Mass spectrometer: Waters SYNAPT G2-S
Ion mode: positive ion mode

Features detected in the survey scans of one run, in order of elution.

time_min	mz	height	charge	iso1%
11.34	738.500	9.5e2	-	-
11.34	257.136	8.6e2	-	-
11.34	783.582	7.7e2	-	-
11.34	230.144	6.3e2	-	-
11.34	800.459	4.5e2	-	-
11.42	279.093	2.5e3	1	27
11.42	717.509	1.8e3	1	33
11.42	810.497	9.0e2	1	61
11.42	109.076	7.2e2	-	-
11.42	187.126	7.1e2	-	-
11.42	365.135	6.8e2	-	-
11.42	575.502	5.9e2	-	-
11.42	134.071	4.6e2	-	-
11.42	261.128	4.2e2	-	-
11.42	233.078	3.9e2	-	-
11.48	839.566	2.4e3	-	-
11.48	215.126	1.6e3	-	-
11.48	179.064	1.4e3	-	-
11.48	816.491	1.3e3	1	71
11.48	813.531	1.1e3	-	-
11.48	701.527	8.5e2	-	-
11.48	831.581	8.0e2	-	-
11.48	724.602	7.0e2	-	-
11.48	245.100	6.7e2	-	-
11.48	752.524	6.6e2	-	-
11.48	716.513	6.4e2	-	-
11.48	793.536	4.7e2	-	-
11.48	139.098	3.8e2	-	-
11.56	217.105	2.5e3	-	-
11.56	844.541	2.1e3	1	54
11.56	666.492	1.8e3	-	-
11.56	800.507	1.7e3	-	-
11.56	317.120	1.4e3	-	-
11.56	520.355	8.3e2	-	-
11.56	774.573	7.2e2	-	-
11.56	784.533	7.1e2	-	-
11.56	301.074	6.8e2	-	-
11.56	130.066	6.5e2	-	-
11.56	785.519	6.4e2	-	-
11.56	333.094	5.4e2	-	-
11.56	785.489	4.8e2	-	-
11.56	144.081	4.6e2	-	-
11.56	189.114	4.2e2	-	-
11.61	812.548	1.1e3	-	-
11.61	125.108	1.1e3	-	-
11.61	273.095	7.3e2	-	-
11.61	764.503	7.2e2	-	-
11.61	774.594	5.3e2	-	-
11.61	774.527	5.1e2	-	-
11.61	399.248	3.8e2	-	-
11.61	313.162	3.4e2	-	-
11.67	138.103	8.4e2	-	-
11.67	836.509	8.2e2	1	45
11.67	361.147	7.4e2	-	-
11.67	369.348	5.8e2	-	-
11.67	646.413	4.7e2	-	-
11.67	805.502	4.4e2	-	-
11.67	136.087	3.7e2	-	-
11.67	834.531	3.6e2	-	-
11.75	824.565	1.4e3	-	-
11.75	814.569	9.5e2	-	-
11.75	845.557	5.8e2	-	-
11.75	660.390	4.3e2	-	-
11.81	794.565	2.1e3	-	-
11.81	812.520	1.5e3	-	-
11.81	742.536	9.6e2	-	-
11.81	823.548	9.2e2	-	-
11.81	826.594	6.8e2	-	-
11.81	767.461	6.2e2	-	-
11.89	810.537	1.1e3	1	54
11.89	784.518	8.5e2	-	-
11.89	808.554	4.4e2	-	-
11.89	832.511	3.5e2	-	-
11.95	759.576	1.6e3	-	-
11.95	681.472	1.6e3	-	-
11.95	773.588	1.4e3	-	-
11.95	773.518	9.7e2	-	-
11.95	813.598	9.7e2	-	-
11.95	843.070	9.2e2	2	56
11.95	794.497	8.4e2	-	-
11.95	838.531	6.4e2	-	-
11.95	301.160	5.5e2	-	-
11.95	744.587	4.6e2	-	-
11.95	720.549	3.6e2	-	-
12.03	774.559	2.3e3	-	-
12.03	842.588	1.8e3	-	-
12.03	833.083	1.4e3	-	-
12.03	793.548	1.1e3	-	-
12.03	793.483	1.1e3	1	70
12.03	755.537	1.1e3	-	-
12.03	835.580	9.6e2	-	-
12.03	792.491	9.3e2	-	-
12.03	649.513	5.3e2	-	-
12.03	748.567	5.0e2	-	-
12.03	804.479	4.8e2	-	-
12.03	125.071	4.7e2	-	-
12.03	139.988	3.8e2	-	-
12.03	600.506	3.7e2	-	-
12.03	834.501	3.1e2	-	-
12.09	824.574	1.8e3	-	-
12.09	125.083	1.6e3	-	-
12.09	123.092	1.3e3	-	-
12.09	137.108	8.7e2	-	-
12.09	842.558	8.1e2	2	64
12.09	354.284	5.4e2	-	-
12.09	791.531	4.9e2	-	-
12.09	311.255	4.9e2	-	-
12.09	175.132	4.7e2	-	-
12.09	847.568	4.5e2	-	-
12.09	176.118	4.5e2	-	-
12.09	332.330	4.0e2	-	-
12.09	838.520	3.4e2	-	-
12.14	773.504	2.0e3	1	44
12.14	681.485	2.0e3	-	-
12.14	800.579	1.7e3	-	-
12.14	173.079	1.6e3	-	-
12.14	375.213	1.1e3	-	-
12.14	171.100	9.5e2	-	-
12.14	789.484	7.6e2	1	62
12.14	627.532	2.8e2	-	-
12.14	827.595	2.5e2	-	-
12.22	776.514	1.2e3	1	53
12.22	824.584	1.1e3	-	-
12.22	822.568	1.0e3	-	-
12.22	815.557	8.0e2	-	-
12.22	843.591	7.9e2	-	-
12.22	790.560	7.7e2	-	-
12.22	695.571	4.3e2	-	-
12.22	230.142	4.2e2	-	-
12.22	271.151	4.2e2	-	-
12.22	133.076	3.4e2	-	-
12.28	689.470	1.2e3	-	-
12.28	696.573	9.0e2	-	-
12.28	830.503	8.9e2	-	-
12.28	326.378	6.8e2	-	-
12.28	776.568	6.7e2	-	-
12.28	835.610	5.3e2	-	-
12.28	773.583	5.1e2	-	-
12.28	139.098	4.4e2	-	-
12.28	780.496	3.9e2	-	-
12.28	801.594	3.6e2	-	-
12.28	778.496	3.5e2	-	-
12.28	135.092	3.2e2	-	-
12.28	174.103	2.6e2	-	-
12.36	840.552	2.1e3	1	32
12.36	711.540	6.6e2	-	-
12.36	831.062	6.5e2	-	-
12.36	802.579	5.0e2	-	-
12.36	821.576	4.7e2	-	-
12.36	812.507	4.6e2	-	-
12.42	808.071	1.0e3	-	-
12.42	796.560	7.9e2	-	-
12.42	841.579	5.1e2	-	-
12.50	793.055	1.8e3	-	-
12.50	773.516	1.0e3	1	49
12.50	837.620	9.5e2	-	-
12.50	842.596	6.8e2	-	-
12.50	783.076	5.5e2	-	-
12.50	814.685	4.4e2	-	-
12.50	844.604	4.1e2	-	-
12.50	810.544	4.0e2	-	-
12.50	802.597	3.4e2	-	-
12.56	783.064	2.3e3	1	20
12.56	724.494	1.4e3	1	17
12.56	743.521	1.3e3	-	-
12.56	793.046	1.2e3	-	-
12.56	759.435	6.0e2	1	61
12.56	764.592	5.4e2	-	-
12.56	760.532	5.0e2	-	-
12.56	782.517	4.2e2	-	-
12.56	754.477	4.0e2	-	-
12.56	827.581	3.3e2	-	-
12.56	821.586	3.2e2	-	-
12.61	743.462	1.3e3	1	38
12.61	762.493	1.0e3	-	-
12.61	790.527	9.0e2	-	-
12.61	782.055	5.7e2	-	-
12.61	361.143	3.4e2	-	-
12.69	795.065	5.6e2	-	-
12.69	812.556	3.3e2	-	-
12.75	806.049	1.4e3	-	-
12.75	770.566	4.5e2	-	-
12.75	781.046	3.1e2	-	-
12.83	806.070	1.2e3	-	-
12.83	732.546	9.5e2	-	-
12.83	795.581	7.0e2	-	-
12.83	829.619	3.8e2	-	-
12.83	844.593	3.1e2	-	-
12.89	651.536	4.2e2	-	-
12.89	790.614	3.6e2	-	-
12.97	847.522	2.4e3	1	20
12.97	736.569	1.0e3	-	-
12.97	724.501	7.5e2	-	-
12.97	842.058	6.1e2	-	-
12.97	760.634	3.7e2	-	-
12.97	806.700	3.5e2	-	-
12.97	827.052	3.2e2	-	-
12.97	465.171	2.5e2	-	-
12.97	808.168	2.3e2	-	-
12.97	178.133	2.1e2	-	-
13.03	665.508	1.3e3	-	-
13.03	797.513	5.7e2	-	-
13.03	723.478	5.1e2	-	-
13.09	111.092	9.8e2	-	-
13.09	806.629	3.3e2	-	-
13.17	139.123	6.0e2	-	-
13.22	165.114	9.9e2	-	-
13.22	264.269	8.2e2	-	-
13.22	273.095	7.3e2	-	-
13.22	150.103	7.1e2	-	-
13.22	163.098	5.5e2	-	-
13.30	217.105	1.9e3	-	-
13.30	273.167	1.6e3	-	-
13.30	122.097	1.6e3	-	-
13.30	317.119	1.4e3	-	-
13.30	173.079	1.3e3	-	-
13.30	365.135	9.4e2	-	-
13.30	110.071	8.3e2	-	-
13.30	261.131	7.6e2	-	-
13.30	360.243	7.2e2	-	-
13.30	166.098	7.0e2	-	-
13.30	405.171	5.1e2	-	-
13.30	315.177	4.7e2	-	-
13.51	778.492	1.3e3	-	-
13.51	789.533	1.2e3	-	-
13.51	746.490	8.3e2	-	-
13.57	230.867	1.1e3	-	-
13.65	413.267	2.1e3	-	-
13.71	196.887	1.5e3	-	-
13.71	197.893	1.4e3	-	-
13.71	239.889	1.3e3	-	-
13.71	229.860	1.0e3	-	-
13.71	104.009	5.6e2	-	-
13.71	184.863	5.5e2	-	-
13.79	185.884	1.1e3	-	-
13.79	145.930	7.6e2	-	-
13.79	220.111	6.5e2	-	-
13.79	329.808	6.5e2	-	-
13.79	110.976	4.3e2	-	-
13.85	408.784	9.5e2	-	-
13.85	149.956	8.9e2	-	-
13.85	347.818	5.4e2	-	-
13.85	110.009	3.7e2	-	-
13.85	104.107	2.7e2	-	-
13.93	172.862	1.7e3	-	-
13.93	135.992	1.5e3	-	-
13.93	136.463	1.4e3	-	-
13.93	187.406	7.4e2	-	-
13.93	115.940	6.2e2	-	-
13.93	202.895	5.6e2	-	-
13.93	151.945	5.2e2	-	-
13.93	127.458	5.0e2	-	-
13.93	309.859	4.9e2	-	-
13.93	112.977	4.7e2	-	-
13.93	318.792	4.6e2	-	-
13.93	193.131	4.4e2	-	-
13.93	198.902	3.3e2	-	-
13.93	127.972	3.2e2	-	-
13.93	279.844	2.8e2	-	-
13.99	234.862	2.5e3	-	-
13.99	172.977	2.2e3	-	-
13.99	201.887	1.6e3	-	-
13.99	453.783	1.2e3	-	-
13.99	242.893	9.2e2	-	-
13.99	173.869	8.8e2	-	-
13.99	260.862	8.4e2	-	-
13.99	239.353	7.1e2	-	-
13.99	276.887	7.1e2	-	-
13.99	104.958	6.7e2	-	-
13.99	234.943	6.5e2	-	-
13.99	174.878	6.2e2	-	-
13.99	180.425	5.8e2	-	-
13.99	220.929	4.5e2	-	-
13.99	253.856	4.3e2	-	-
13.99	231.890	4.2e2	-	-
13.99	219.861	4.1e2	-	-
13.99	232.866	3.8e2	-	-
13.99	225.857	3.8e2	-	-
13.99	334.820	3.5e2	-	-
13.99	425.789	3.0e2	-	-
13.99	365.831	2.4e2	-	-
13.99	349.885	2.4e2	-	-
14.05	185.893	8.7e2	-	-
14.05	408.788	8.3e2	-	-
14.05	210.408	8.0e2	-	-
14.05	171.419	7.6e2	-	-
14.05	248.359	6.3e2	-	-
14.05	229.884	6.0e2	-	-
14.05	259.890	5.0e2	-	-
14.05	284.321	4.4e2	-	-
14.05	379.790	3.7e2	-	-
14.05	324.831	2.6e2	-	-
14.05	170.867	2.6e2	-	-
14.05	201.403	2.5e2	-	-
14.05	216.873	2.3e2	-	-
14.13	411.755	2.5e3	1	44
14.13	303.884	1.7e3	1	13
14.13	278.342	8.4e2	-	-
14.13	240.392	6.8e2	-	-
14.13	240.896	5.3e2	-	-
14.13	263.872	4.8e2	-	-
14.13	261.856	4.8e2	-	-
14.13	409.762	4.7e2	-	-
14.13	233.876	4.6e2	-	-
14.13	224.908	4.0e2	-	-
14.13	201.905	3.9e2	-	-
14.13	211.932	3.7e2	-	-
14.13	130.943	3.4e2	-	-
14.13	219.414	3.3e2	-	-
14.13	311.934	3.3e2	-	-
14.13	252.874	3.2e2	-	-
14.13	275.854	2.6e2	-	-
14.19	159.957	1.2e3	-	-
14.19	110.961	7.1e2	-	-
14.19	276.894	3.5e2	-	-
14.19	252.897	3.4e2	-	-
14.19	355.805	3.4e2	-	-
14.19	315.845	3.2e2	-	-
14.19	215.903	3.1e2	-	-
14.19	135.945	2.9e2	-	-
14.19	231.960	2.8e2	-	-
14.19	380.794	2.1e2	-	-
14.26	256.881	5.2e2	-	-
14.26	339.832	4.5e2	-	-
14.26	183.933	4.0e2	-	-
14.32	276.883	5.8e2	-	-
14.32	216.933	5.2e2	-	-
14.32	193.940	4.8e2	-	-
14.32	375.852	3.5e2	-	-
14.32	482.757	2.8e2	-	-
14.32	107.951	2.5e2	-	-
14.40	408.854	7.2e2	-	-
14.40	131.969	5.1e2	-	-
14.40	261.851	2.4e2	-	-
14.40	207.987	2.2e2	-	-
14.40	414.799	2.1e2	-	-
14.46	368.829	4.7e2	-	-
14.46	330.824	3.4e2	-	-
14.46	285.880	2.6e2	-	-
14.52	270.889	2.9e2	-	-
14.52	272.882	2.1e2	-	-
14.60	312.839	3.7e2	-	-
14.60	271.908	3.3e2	-	-
14.60	180.917	3.3e2	-	-
14.60	369.831	2.6e2	-	-
14.60	278.838	2.5e2	-	-
14.65	309.867	2.6e2	-	-
